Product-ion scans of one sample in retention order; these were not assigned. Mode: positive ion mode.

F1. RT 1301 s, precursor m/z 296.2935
51.0219=110 94.0647=212 97.0111=185 105.0690=123 107.0732=150 112.0215=168 118.9640=181 127.0355=202 138.0887=113 185.1211=140 252.0963=68 277.2154=370 278.2030=144 281.1855=31 293.2874=24 293.8321=58 296.2934=999

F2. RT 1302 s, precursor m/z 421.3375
95.0842=42 109.0937=42 120.0540=43 124.0972=44 137.0930=39 145.0984=46 291.1980=50 297.3168=48 313.2034=46 318.2725=390 319.2834=109 357.2800=105 363.3267=323 369.1426=46 369.2730=197 385.2749=42 402.2962=40 403.2032=63 405.3692=61 406.2575=49 419.2320=41 421.3358=999

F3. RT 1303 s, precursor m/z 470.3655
117.0900=71 133.0869=216 257.0889=47 270.0721=49 283.1725=72 284.1765=67 309.1806=56 325.1892=43 326.2032=53 327.2016=544 328.2082=50 329.2162=47 333.2617=64 365.3192=43 409.3112=83 450.1115=55 453.1824=44 453.3346=999 454.3429=265 455.3653=51 468.2818=78 470.3650=193

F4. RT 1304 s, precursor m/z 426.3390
109.0967=38 111.0688=38 117.0775=36 133.0814=127 134.0980=38 165.1509=37 271.1154=40 283.1721=465 284.1723=59 328.0751=39 355.2728=49 365.2913=133 366.2851=49 369.1057=41 373.2677=57 382.1477=41 391.2840=36 408.4300=38 409.3129=999 410.3422=133 424.2125=40 426.3336=46

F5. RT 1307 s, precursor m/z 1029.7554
251.0822=11 257.0813=9 268.1632=10 372.2748=10 414.1116=9 446.0711=12 494.4335=10 496.2397=10 533.1715=12 533.3895=11 577.0701=10 582.2874=9 602.1664=11 603.2964=10 610.1714=11 618.4739=9 628.3290=9 632.0083=10 840.8997=10 1014.7203=10 1016.0193=9 1029.7552=999

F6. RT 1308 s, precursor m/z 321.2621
71.0260=117 105.0054=133 105.0681=289 111.0483=150 111.1211=999 112.1132=266 121.0706=272 122.0349=178 133.0831=250 137.0710=222 149.1133=166 150.9790=133 260.1912=205 264.1701=200 267.9448=117 273.1084=133 276.2286=211 287.2360=250 300.1347=322 305.2301=244 319.2490=283 319.3403=211

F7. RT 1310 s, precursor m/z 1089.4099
383.1002=30 469.1473=68 487.1564=33 555.1792=104 556.1809=55 557.1827=31 561.1799=26 573.1998=78 641.2176=62 642.2137=30 659.2343=91 660.2187=33 661.2299=24 727.2516=47 728.2379=25 745.2720=47 813.2841=64 814.2979=24 831.2772=41 899.3497=32 917.3417=31 1089.4164=999

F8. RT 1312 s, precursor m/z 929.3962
256.1124=396 281.0950=836 286.0008=396 291.1493=388 292.0853=388 299.1505=388 353.2495=715 367.1405=517 409.2099=370 443.3311=431 456.1855=405 471.1962=542 482.2241=379 529.2241=999 530.2032=577 531.2810=396 558.2020=474 568.2357=904 570.1813=388 646.2878=388 741.3169=474 747.6040=482

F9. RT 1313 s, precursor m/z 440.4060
102.0875=81 113.0917=10 123.1142=22 283.2617=75 284.2679=24 300.2866=71 312.1070=10 338.3091=16 340.3221=217 341.3269=61 342.2418=12 350.1787=9 369.2496=10 384.3532=28 387.2563=51 388.2563=11 403.2610=13 410.1451=9 422.2761=12 424.2907=12 438.2208=15 440.4081=999

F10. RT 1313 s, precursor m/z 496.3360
86.1032=165 99.0417=162 104.1047=330 116.9929=174 121.0666=155 124.9970=545 130.0381=999 137.1317=174 144.0459=162 184.1259=178 353.0535=162 354.2520=174 357.2808=159 371.2423=482 402.8645=159 424.3293=228 435.1272=184 443.2979=301 461.3061=320 494.1440=187 494.3927=162 496.3398=989

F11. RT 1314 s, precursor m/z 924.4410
130.0456=410 337.0708=370 345.1474=440 346.1715=430 367.1273=470 395.1554=370 453.1728=619 468.9592=370 470.1483=370 480.2574=709 520.2939=420 521.1920=370 528.2891=470 529.2126=999 560.3309=440 564.2803=370 569.2806=440 585.2403=519 623.2205=380 634.3482=390 651.3224=430 773.2642=450

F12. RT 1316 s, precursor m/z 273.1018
95.0881=25 105.0366=41 106.0592=9 107.0549=13 113.0446=43 114.0696=16 115.0761=12 121.1030=17 128.0577=12 130.0604=11 140.0468=258 141.0568=22 166.0512=12 167.0532=61 173.0711=14 256.0964=16 258.0688=19 258.1342=12 270.0899=14 271.0812=13 273.1016=999

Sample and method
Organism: Bacteria (unidentified marine isolate)
Mass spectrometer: micrOTOF-Q II
Study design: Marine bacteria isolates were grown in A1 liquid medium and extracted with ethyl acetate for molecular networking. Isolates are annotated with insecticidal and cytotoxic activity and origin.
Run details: medium: A1 liquid medium; method: C18 reverse phase, ESI positive, micrOTOF-Q II; insecticidal activity class: C; extract: ethyl acetate; material: bacterial culture extract
Dataset: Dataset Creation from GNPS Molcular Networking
